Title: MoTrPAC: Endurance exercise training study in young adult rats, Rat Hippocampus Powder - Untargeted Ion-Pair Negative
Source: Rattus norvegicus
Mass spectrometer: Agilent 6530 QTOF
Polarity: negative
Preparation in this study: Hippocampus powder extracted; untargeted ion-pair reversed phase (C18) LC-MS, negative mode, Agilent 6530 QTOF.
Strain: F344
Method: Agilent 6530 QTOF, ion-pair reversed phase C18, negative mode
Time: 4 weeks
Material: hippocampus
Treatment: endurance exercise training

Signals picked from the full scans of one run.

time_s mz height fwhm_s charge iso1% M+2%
517 879.038 1.5e3 9 - - -
517 815.028 1.4e3 14 - - -
517 451.042 1.3e3 7 - - -
517 939.102 1.2e3 8 - - -
518 546.064 5.0e3 6 1 17 -
518 709.118 4.8e3 13 - - -
518 794.060 3.6e3 13 1 32 -
518 516.011 3.5e3 11 - - -
518 526.028 3.4e3 9 - - -
518 1106.126 2.9e3 8 1 45 -
518 535.019 2.5e3 14 - - -
518 1185.088 2.1e3 9 1 64 -
518 529.004 2.0e3 15 - - -
518 835.057 1.8e3 9 - - -
518 586.047 1.5e3 9 - - -
518 544.000 1.4e3 4 - - -
518 926.334 1.4e3 13 - - -
518 1122.097 1.4e3 5 - - -
518 920.034 1.3e3 10 - - -
518 953.146 1.1e3 13 - - -
518 1198.086 1.1e3 7 - - -
519 532.044 4.2e3 10 - - -
519 816.047 2.5e3 9 - - -
519 915.109 2.3e3 4 - - -
519 608.030 2.3e3 12 - - -
519 822.060 1.9e3 8 - - -
519 453.017 1.6e3 8 - - -
519 937.089 1.5e3 6 - - -
519 568.046 1.2e3 5 - - -
520 885.054 3.5e3 10 1 32 -
520 1011.310 2.1e3 11 1 78 -
520 614.047 1.7e3 10 - - -
520 970.034 1.5e3 10 1 37 -
520 964.016 1.1e3 14 1 45 -
522 453.014 1.2e3 13 - - -
522 901.026 1.2e3 8 - - -
523 731.089 1.8e3 6 - - -
523 685.965 1.2e3 13 - - -
523 116.929 1.1e3 13 - - -
524 600.988 1.7e3 21 - - -
525 897.186 1.4e3 8 1 41 -
526 306.077 4.4e3 6 1 16 -
526 853.218 2.5e3 7 1 42 24
526 875.199 2.0e3 6 1 46 -
527 528.138 3.1e3 6 - - -
527 130.945 1.9e3 27 - - -
527 505.000 1.1e3 17 - - -
530 381.008 1.1e3 11 - - -
530 422.998 1.1e3 15 - - -
530 1011.472 1.1e3 5 - - -
534 59.014 1.1e3 8 - - -
538 328.046 2.5e3 6 - - -
538 675.108 2.2e3 4 1 43 -
538 697.090 2.2e3 3 - - -
538 463.011 1.3e3 21 - - -
539 528.138 2.8e3 4 - - -
539 1024.150 1.8e3 4 - - -
539 413.023 1.4e3 5 - - -
540 1002.171 3.5e3 5 1 52 31
540 677.090 2.3e3 5 - - -
540 671.077 2.2e3 13 - - -
540 984.164 2.2e3 4 - - -
540 974.206 1.9e3 12 - - -
540 762.067 1.9e3 4 - - -
540 740.086 1.8e3 5 - - -
540 1018.148 1.2e3 12 - - -
541 844.360 2.8e3 10 1 53 -
541 1118.307 1.7e3 5 1 71 -
541 996.172 1.6e3 4 - - -
541 731.102 1.6e3 12 - - -
541 1101.744 1.4e3 8 2 107 -
541 1090.750 1.3e3 7 1 106 -
542 802.312 1.2e3 9 - - -
543 948.173 1.7e3 7 1 45 -
543 668.068 1.2e3 10 - - -
543 917.724 1.2e3 5 2 119 -
544 652.171 4.7e3 8 1 27 26
544 669.061 1.7e3 10 - - -
545 261.073 3.7e3 5 - - -
545 928.713 1.3e3 6 2 60 -
545 939.206 1.2e3 9 2 75 -
545 482.105 1.1e3 9 - - -
546 667.065 3.4e3 10 - - -
546 636.129 2.6e3 10 1 53 -
546 275.090 2.2e3 5 - - -
546 753.086 1.5e3 11 - - -
546 733.050 1.3e3 12 - - -
547 773.199 2.6e3 6 1 34 -
547 1007.239 1.9e3 6 1 40 51
547 247.058 1.8e3 8 - - -
547 1166.277 1.8e3 5 1 49 -
547 395.088 1.7e3 6 - - -
547 651.098 1.6e3 11 - - -
547 881.192 1.5e3 6 - - -
547 661.126 1.4e3 6 - - -
547 303.120 1.4e3 5 - - -
547 1029.225 1.3e3 5 - - -
547 975.201 1.3e3 7 - - -
547 576.105 1.2e3 4 - - -
548 903.174 1.5e3 6 1 64 -
549 1119.235 4.8e3 6 1 60 45
549 1141.217 2.5e3 5 1 59 42
549 1163.201 1.4e3 4 1 52 -
549 257.028 1.2e3 7 - - -
549 1135.208 1.1e3 4 - - -
550 1038.023 3.6e3 6 1 21 -
550 279.010 3.0e3 6 - - -
550 397.037 2.4e3 7 - - -
550 272.993 1.4e3 4 - - -
551 117.020 4.1e3 8 - - -
551 507.085 2.8e3 7 - - -
551 529.065 1.1e3 8 - - -
553 1077.177 1.4e3 5 1 62 -
553 621.045 1.3e3 5 - - -
554 844.162 4.4e3 7 1 39 -
554 1055.197 2.3e3 6 1 47 107
554 1033.216 2.0e3 5 1 41 87
554 769.091 1.8e3 5 - - -
554 304.061 1.7e3 6 - - -
554 564.065 1.6e3 6 - - -
555 557.093 2.7e3 6 - - -
555 866.144 2.6e3 8 - - -
555 768.127 2.1e3 9 - - -
555 632.099 1.9e3 4 - - -
555 421.064 1.8e3 4 - - -
555 654.083 1.6e3 4 - - -
555 676.064 1.3e3 4 - - -
556 888.125 1.2e3 7 1 45 -
557 868.139 3.9e3 5 - - -
557 1079.176 3.4e3 4 1 27 -
557 236.024 2.8e3 5 - - -
557 931.136 1.8e3 7 1 33 -
557 953.118 1.8e3 5 - - -
557 1101.158 1.6e3 4 - - -
557 862.131 1.1e3 5 - - -
558 837.087 4.5e3 4 1 35 -
558 61.989 3.7e3 7 - - -
558 720.098 3.4e3 5 - - -
558 717.124 2.9e3 4 - - -
558 960.201 2.1e3 4 1 43 -
558 322.044 2.1e3 6 - - -
558 783.095 2.0e3 5 - - -
558 711.101 1.9e3 5 - - -
558 805.078 1.7e3 5 - - -
558 404.150 1.7e3 5 - - -
558 714.089 1.3e3 5 - - -
559 711.029 3.4e3 5 - - -
559 815.103 3.0e3 4 1 48 -
559 798.066 2.6e3 5 - - -
559 820.044 2.2e3 4 - - -
559 973.113 1.5e3 6 1 42 -
559 642.023 1.4e3 5 - - -
560 672.008 4.2e3 4 - - -
560 669.033 2.4e3 3 - - -
560 951.130 1.7e3 9 - - -
560 665.994 1.4e3 4 - - -
560 705.013 1.3e3 5 - - -
560 934.094 1.3e3 12 - - -
560 650.027 1.2e3 5 - - -
560 756.984 1.1e3 4 - - -
561 1177.198 1.7e3 8 1 51 -
561 603.003 1.4e3 7 - - -
561 691.049 1.1e3 4 - - -
562 1197.049 2.3e3 7 1 37 -
562 912.110 2.0e3 6 1 32 -
562 1054.018 1.8e3 4 - - -
562 1169.053 1.5e3 5 - - -
562 1191.036 1.1e3 7 - - -
563 981.084 4.1e3 7 - - -
563 823.084 2.3e3 3 - - -
563 664.975 2.3e3 5 - - -
563 1178.116 1.3e3 5 - - -
564 778.046 2.8e3 7 1 35 -
564 1010.072 1.3e3 4 - - -
564 800.031 1.2e3 7 - - -
566 819.073 4.2e3 6 1 30 -
566 994.117 3.3e3 6 1 40 -
566 643.117 2.5e3 7 1 26 -
566 841.059 1.6e3 8 1 43 -
566 1142.114 1.3e3 6 1 27 -
567 88.041 1.5e3 15 - - -
567 975.105 1.5e3 11 - - -
567 582.054 1.4e3 9 - - -
567 786.069 1.1e3 6 - - -
568 1016.098 3.0e3 8 1 45 -
568 742.115 2.7e3 7 1 38 -
568 931.161 2.4e3 5 - - -
568 953.134 2.3e3 10 1 62 -
568 325.071 1.7e3 3 - - -
568 633.126 1.7e3 15 - - -
568 1038.082 1.6e3 12 1 45 -
568 976.117 1.5e3 10 - - -
568 890.134 1.4e3 4 1 42 -
568 1036.319 1.4e3 7 - - -
569 732.069 1.5e3 7 - - -
570 521.106 5.1e3 10 1 25 -
570 1095.043 3.2e3 14 1 32 -
570 477.148 1.4e3 5 - - -
570 284.088 1.4e3 4 - - -
571 387.043 3.8e3 9 - - -
571 499.129 3.4e3 7 1 27 -
571 543.087 2.5e3 8 1 33 -
571 580.057 2.5e3 10 - - -
571 759.115 1.9e3 8 1 24 -
571 740.117 1.9e3 7 1 43 -
571 708.105 1.5e3 7 - - -
571 718.141 1.3e3 5 - - -
571 959.127 1.3e3 7 1 63 64
571 602.040 1.3e3 11 - - -
571 546.107 1.2e3 9 - - -
572 415.035 4.7e3 6 1 15 -
572 1028.106 4.0e3 6 1 44 -
572 612.064 2.4e3 8 1 24 -
572 937.148 1.8e3 5 1 48 -
572 907.068 1.6e3 6 - - -
572 998.098 1.6e3 6 - - -
572 1020.090 1.4e3 7 - - -
572 676.092 1.4e3 13 - - -
572 688.059 1.3e3 5 - - -
572 710.041 1.3e3 6 - - -
572 821.054 1.3e3 6 - - -
572 823.062 1.2e3 5 - - -
572 481.051 1.2e3 5 - - -
573 1004.115 5.0e3 5 1 32 -
573 130.051 2.1e3 12 - - -
573 1026.099 1.9e3 6 1 45 -
573 831.077 1.1e3 7 1 45 -
573 306.077 1.1e3 8 - - -
573 978.123 1.1e3 7 - - -
573 957.118 1.1e3 6 - - -
574 1177.153 3.2e3 4 1 32 25
574 653.079 2.3e3 6 1 37 -
574 507.141 2.1e3 8 - - -
574 435.119 1.6e3 9 - - -
574 610.056 1.5e3 7 - - -
574 385.087 1.5e3 4 - - -
574 409.022 1.4e3 6 - - -
574 1040.043 1.4e3 23 - - -
575 456.049 3.9e3 7 - - -
575 675.060 1.9e3 6 - - -
575 673.053 1.8e3 5 - - -
575 478.030 1.6e3 7 - - -
575 273.965 1.5e3 9 - - -
575 450.032 1.4e3 7 - - -
575 415.095 1.2e3 7 - - -
576 397.087 1.4e3 4 - - -
576 697.041 1.2e3 4 - - -
577 1147.143 2.2e3 7 - - -
577 974.108 1.3e3 4 - - -
577 200.056 1.2e3 5 - - -
577 659.112 1.2e3 7 - - -
578 777.076 3.8e3 6 1 38 -
578 392.113 2.5e3 6 - - -
578 662.048 2.1e3 6 - - -
578 927.111 1.5e3 7 1 66 -
578 906.126 1.4e3 9 1 46 -
578 862.059 1.3e3 4 - - -
579 665.023 4.3e3 5 1 20 -
579 1183.079 3.8e3 4 1 43 -
579 856.069 3.7e3 6 1 28 12
579 961.083 1.9e3 6 - - -
579 832.032 1.9e3 5 - - -
579 1177.071 1.5e3 5 - - -
579 1155.085 1.4e3 4 1 45 -
579 678.023 1.4e3 4 1 35 -
579 984.997 1.4e3 18 - - -
579 939.101 1.2e3 7 - - -
579 547.001 1.2e3 6 - - -
579 659.009 1.2e3 7 - - -
579 1029.055 1.1e3 9 - - -
580 810.050 3.6e3 5 - - -
580 1084.092 2.9e3 5 1 43 -
580 682.128 2.3e3 10 - - -
580 878.051 2.3e3 5 - - -
580 1106.072 2.1e3 6 1 32 -
580 917.125 1.5e3 6 - - -
580 1128.056 1.2e3 7 - - -
581 687.050 3.3e3 8 - - -
581 135.030 3.0e3 6 - - -
581 1067.036 2.3e3 6 1 28 -
581 1108.091 2.3e3 6 1 66 -
581 1130.072 1.9e3 7 - - -
581 990.023 1.7e3 5 - - -
581 968.041 1.7e3 6 1 72 -
581 1061.023 1.1e3 6 1 82 -
582 207.015 4.3e3 7 - - -
582 718.042 3.4e3 6 - - -
582 672.020 3.4e3 6 - - -
582 801.078 2.6e3 5 1 27 -
582 740.023 2.3e3 5 - - -
582 138.971 2.2e3 6 - - -
582 963.074 1.4e3 7 - - -
582 639.047 1.4e3 10 - - -
582 985.054 1.3e3 8 - - -
583 929.006 4.7e3 5 1 29 -
583 526.996 3.7e3 6 1 18 -
583 694.005 1.5e3 6 - - -
583 823.058 1.4e3 5 - - -
583 1118.251 1.2e3 4 - - -
583 115.004 1.2e3 5 - - -
584 868.001 4.2e3 6 1 42 -
584 463.999 4.1e3 7 1 16 -
584 678.097 3.2e3 6 1 43 -
584 889.982 2.3e3 5 - - -
584 146.966 2.2e3 8 - - -
584 548.976 2.0e3 7 - - -
584 160.044 2.0e3 4 - - -
584 424.976 1.6e3 6 - - -
584 715.987 1.2e3 4 - - -
584 562.968 1.2e3 5 - - -
585 504.077 3.9e3 6 1 33 -
585 184.986 1.8e3 6 - - -
585 628.009 1.8e3 7 - - -
585 806.999 1.8e3 5 - - -
585 487.973 1.5e3 6 - - -
585 950.984 1.3e3 6 - - -
585 649.993 1.3e3 6 - - -
586 137.037 1.6e3 5 - - -
586 119.035 1.2e3 9 - - -
587 1185.093 4.6e3 5 1 37 15
587 61.989 4.1e3 11 - - -
587 306.076 4.1e3 6 - - -
587 827.046 2.4e3 7 - - -
587 369.276 1.8e3 8 1 32 -
587 708.145 1.4e3 6 - - -
587 561.965 1.3e3 5 - - -
588 59.015 4.1e3 6 - - -
588 959.985 3.1e3 4 - - -
588 539.986 1.8e3 6 - - -
588 282.953 1.2e3 6 - - -
588 928.061 1.2e3 5 - - -
588 792.128 1.1e3 15 - - -
589 884.005 1.6e3 4 - - -
589 938.004 1.3e3 4 - - -
590 194.928 4.5e3 7 - - -
590 806.050 3.3e3 5 - - -
590 882.035 3.0e3 4 - - -
590 1180.029 1.3e3 4 1 75 -
590 1129.120 1.3e3 4 - - -
590 1068.116 1.2e3 4 - - -
591 1107.142 3.5e3 5 1 48 -
591 1104.047 3.2e3 6 1 33 -
591 696.144 3.1e3 10 - - -
591 768.102 2.0e3 8 - - -
591 771.078 1.6e3 4 - - -
591 847.136 1.4e3 7 - - -
591 1011.180 1.4e3 4 - - -
591 514.039 1.3e3 10 - - -
592 782.015 3.5e3 7 - - -
592 798.936 3.5e3 5 - - -
592 436.957 2.4e3 7 - - -
592 820.916 2.2e3 5 - - -
592 1042.057 2.2e3 6 1 45 -
592 1126.038 1.5e3 5 - - -
592 1045.136 1.4e3 4 - - -
592 1070.059 1.2e3 4 - - -
592 1064.045 1.1e3 3 - - -
593 722.949 5.0e3 6 - - -
593 1113.128 4.7e3 8 1 52 15
593 885.968 2.5e3 5 - - -
593 641.204 2.3e3 6 1 28 -
593 716.938 1.5e3 8 - - -
593 1169.095 1.4e3 7 - - -
593 360.970 1.3e3 11 - - -
593 1122.010 1.3e3 5 - - -
594 720.012 4.9e3 6 - - -
594 523.990 3.3e3 7 1 32 -
594 1056.934 1.7e3 5 - - -
594 1084.928 1.6e3 6 - - -
594 545.973 1.4e3 9 - - -
594 1002.099 1.4e3 6 - - -
594 648.975 1.3e3 4 - - -
594 662.103 1.2e3 11 - - -
595 772.040 3.4e3 5 - - -
595 1143.972 2.9e3 5 1 27 -
595 912.076 2.5e3 5 1 46 -
595 982.016 2.2e3 6 - - -
595 685.006 2.1e3 7 - - -
595 681.072 1.8e3 7 - - -
595 1135.107 1.6e3 7 - - -
595 1147.041 1.4e3 9 - - -
595 1165.956 1.4e3 9 - - -
596 781.037 3.5e3 8 - - -
596 803.974 2.8e3 8 - - -
596 807.046 2.5e3 10 - - -
596 1171.962 2.4e3 8 - - -
596 441.041 2.4e3 7 - - -
596 905.964 2.2e3 6 - - -
596 1160.526 1.4e3 4 - - -
596 934.054 1.2e3 11 - - -
597 1158.006 3.4e3 5 - - -
597 369.000 3.0e3 5 - - -
597 868.070 2.8e3 6 - - -
597 1136.024 2.0e3 5 - - -
597 1070.975 1.8e3 6 - - -
597 730.980 1.6e3 6 - - -
597 826.037 1.5e3 7 - - -
597 773.084 1.5e3 11 - - -
597 1021.086 1.4e3 8 - - -
597 1179.993 1.4e3 5 - - -
